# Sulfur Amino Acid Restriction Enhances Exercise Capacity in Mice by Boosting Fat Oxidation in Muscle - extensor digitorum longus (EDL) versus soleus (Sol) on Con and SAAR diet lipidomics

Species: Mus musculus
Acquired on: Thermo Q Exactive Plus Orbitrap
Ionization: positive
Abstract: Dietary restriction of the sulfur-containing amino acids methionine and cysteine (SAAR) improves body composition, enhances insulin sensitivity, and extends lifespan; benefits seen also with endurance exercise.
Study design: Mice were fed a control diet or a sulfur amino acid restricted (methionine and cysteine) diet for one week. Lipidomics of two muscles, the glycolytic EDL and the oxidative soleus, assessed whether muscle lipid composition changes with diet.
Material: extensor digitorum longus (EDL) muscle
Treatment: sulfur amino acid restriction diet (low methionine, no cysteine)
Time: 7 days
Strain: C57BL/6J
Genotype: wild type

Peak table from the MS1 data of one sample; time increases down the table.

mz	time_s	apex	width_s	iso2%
834.599	1133	3.1e5	32	-
886.785	1135	2.4e6	10	-
394.222	1135	2.4e6	148	-
890.722	1135	1.7e6	13	-
484.269	1135	9.2e5	38	-
570.524	1135	8.2e5	10	-
665.596	1135	6.1e5	57	-
512.300	1135	5.0e5	181	-
640.623	1135	4.8e5	15	-
479.319	1135	4.0e5	32	-
376.211	1136	2.2e6	36	-
466.258	1136	8.9e5	35	-
810.755	1136	4.5e5	10	-
866.779	1138	2.0e6	10	19
783.672	1138	1.4e6	93	-
436.269	1138	1.2e6	168	-
797.687	1138	8.7e5	124	-
762.842	1138	5.4e5	21	-
878.722	1138	4.2e5	11	-
419.242	1138	2.8e5	31	-
478.316	1139	1.5e6	172	-
479.518	1139	8.6e5	13	-
496.544	1139	8.3e5	8	-
359.204	1139	7.6e5	39	-
771.646	1139	4.5e5	8	-
251.164	1139	4.4e5	174	-
916.738	1140	2.4e6	10	-
845.734	1140	2.4e6	17	-
836.769	1140	1.9e6	10	18
847.677	1140	1.5e6	8	-
822.753	1140	1.3e6	11	-
871.757	1140	1.2e6	7	-
851.788	1140	5.7e5	10	-
808.738	1140	2.8e5	10	-
550.555	1142	6.7e5	10	-
568.566	1142	6.2e5	8	-
533.528	1142	4.8e5	11	-
974.873	1142	3.6e5	10	-
912.800	1143	2.1e6	13	-
797.661	1143	1.4e6	10	-
521.456	1143	1.2e6	17	-
664.696	1143	9.4e5	25	-
635.524	1143	7.4e5	8	-
647.669	1143	5.4e5	28	-
940.738	1143	4.4e5	18	-
626.607	1143	3.9e5	10	-
549.487	1143	3.5e5	11	-
714.659	1143	3.2e5	46	-
834.754	1145	7.1e5	11	-
626.587	1145	3.6e5	6	-
493.424	1145	2.8e5	8	-
793.420	1145	2.7e5	7	-
918.811	1146	2.4e6	11	23
873.692	1146	1.2e6	10	-
493.533	1146	9.2e5	14	-
798.665	1146	3.9e5	8	-
529.497	1146	3.1e5	11	-
896.770	1147	2.0e6	6	-
510.560	1147	9.1e5	11	-
864.764	1147	8.6e5	10	-
754.691	1147	7.4e5	14	68
755.741	1147	6.2e5	63	-
974.814	1147	5.2e5	18	-
910.784	1147	3.0e5	7	-
938.816	1149	2.4e6	11	-
748.790	1149	1.0e6	28	-
966.752	1149	9.5e5	10	-
734.774	1149	8.3e5	42	-
880.737	1149	7.7e5	14	-
661.684	1149	5.3e5	28	-
519.440	1149	5.0e5	13	-
575.503	1149	4.3e5	10	-
819.465	1149	4.3e5	8	-
691.014	1149	3.6e5	92	-
801.696	1149	3.6e5	13	-
962.815	1149	3.4e5	15	-
940.795	1149	2.8e5	14	-
823.677	1150	2.2e6	10	18
942.754	1150	2.0e6	17	-
890.779	1150	1.4e6	13	-
860.768	1150	1.3e6	10	-
859.748	1150	8.9e5	10	-
679.714	1150	5.7e5	18	-
817.974	1150	5.5e5	10	-
788.750	1150	4.8e5	17	-
932.788	1150	4.0e5	10	-
946.806	1150	4.0e5	10	-
897.692	1150	3.6e5	18	-
884.754	1151	4.9e5	13	-
905.824	1151	4.1e5	10	-
976.832	1153	1.8e6	14	-
899.709	1153	9.3e5	11	-
644.560	1153	7.7e5	10	-
848.665	1153	2.9e5	24	-
964.831	1154	2.0e6	11	-
922.786	1154	6.8e5	7	-
898.764	1154	5.3e5	8	-
972.823	1154	4.7e5	15	-
819.481	1154	3.0e5	7	-
843.957	1156	6.8e5	10	-
992.769	1156	4.9e5	8	-
916.977	1156	3.7e5	18	-
654.639	1156	3.5e5	32	-
845.508	1156	3.0e5	7	-
865.665	1156	2.8e5	8	-
849.692	1157	2.3e6	10	18
948.784	1157	1.8e6	15	-
863.691	1157	1.6e6	10	25
886.784	1157	1.5e6	8	-
916.795	1157	1.4e6	10	-
279.159	1157	4.3e5	212	-
767.675	1157	3.8e5	19	-
958.803	1157	3.6e5	11	-
988.834	1157	3.1e5	7	-
598.576	1157	2.9e5	6	-
950.794	1158	2.4e6	10	26
936.781	1158	1.3e6	14	33
909.764	1158	9.2e5	11	-
827.710	1158	7.6e5	10	-
845.529	1158	6.8e5	10	-
964.810	1158	4.6e5	10	48
718.644	1158	4.6e5	85	-
763.807	1158	4.3e5	32	-
908.748	1158	3.1e5	10	-
343.295	1158	2.7e5	50	-
545.456	1158	2.7e5	8	-
838.785	1160	1.8e6	10	20
824.769	1160	9.0e5	7	-
852.795	1160	7.8e5	17	-
788.751	1160	5.3e5	22	-
749.793	1160	5.3e5	33	-
612.591	1160	5.2e5	7	-
624.640	1160	4.2e5	149	-
800.759	1160	3.8e5	53	-
767.779	1160	3.5e5	146	-
875.708	1161	2.3e6	10	-
683.525	1161	2.1e6	15	16
912.802	1161	1.3e6	10	-
853.727	1161	1.2e6	10	-
942.810	1161	1.1e6	11	-
853.802	1161	6.8e5	8	-
563.373	1161	6.7e5	24	-
869.940	1161	6.3e5	11	-
702.649	1161	6.2e5	40	-
571.471	1161	4.0e5	8	-
668.654	1161	3.1e5	14	-
984.820	1161	2.9e5	8	-
906.752	1163	8.5e5	17	-
871.577	1163	7.3e5	10	-
924.781	1163	7.3e5	7	-
932.770	1163	5.3e5	17	-
935.779	1164	1.1e6	10	-
523.471	1164	8.8e5	15	-
837.771	1164	4.0e5	10	-
495.440	1164	2.8e5	10	-
637.623	1165	3.7e5	127	-
804.716	1165	2.7e5	13	-
521.456	1167	1.2e6	11	-
762.805	1167	9.4e5	29	-
507.549	1167	5.5e5	26	-
862.767	1167	5.3e5	6	-
866.781	1167	4.0e5	10	-
948.822	1167	3.5e5	8	-
862.785	1168	1.8e6	10	-
599.502	1168	1.8e6	15	-
892.796	1168	1.8e6	10	-
901.722	1168	1.2e6	11	-
825.692	1168	9.9e5	10	-
821.493	1168	7.9e5	8	-
920.825	1168	7.5e5	8	-
524.575	1168	6.6e5	13	-
968.826	1168	5.7e5	11	-
779.592	1168	5.5e5	40	-
879.744	1168	4.8e5	8	-
880.745	1168	4.6e5	7	-
666.600	1168	4.1e5	25	-
597.487	1168	3.9e5	13	-
564.376	1168	3.6e5	21	-
898.636	1168	3.4e5	6	-
730.654	1168	3.4e5	240	-
462.305	1168	3.3e5	32	-
675.700	1168	3.0e5	26	-
819.992	1170	6.9e5	10	-
895.915	1170	5.5e5	8	-
962.797	1170	5.1e5	10	-
961.793	1170	5.0e5	10	-
803.711	1170	4.8e5	8	-
934.803	1170	4.5e5	8	-
816.756	1170	4.2e5	40	-
739.748	1170	3.2e5	42	-
517.403	1170	3.1e5	22	-
791.839	1171	3.0e5	26	-
482.404	1171	2.7e5	21	-
782.722	1172	1.5e6	13	-
908.769	1172	1.2e6	18	-
847.550	1172	8.9e5	11	-
994.786	1172	5.9e5	15	-
974.838	1172	5.8e5	15	-
811.705	1172	3.1e5	21	-
911.780	1174	1.9e6	10	-
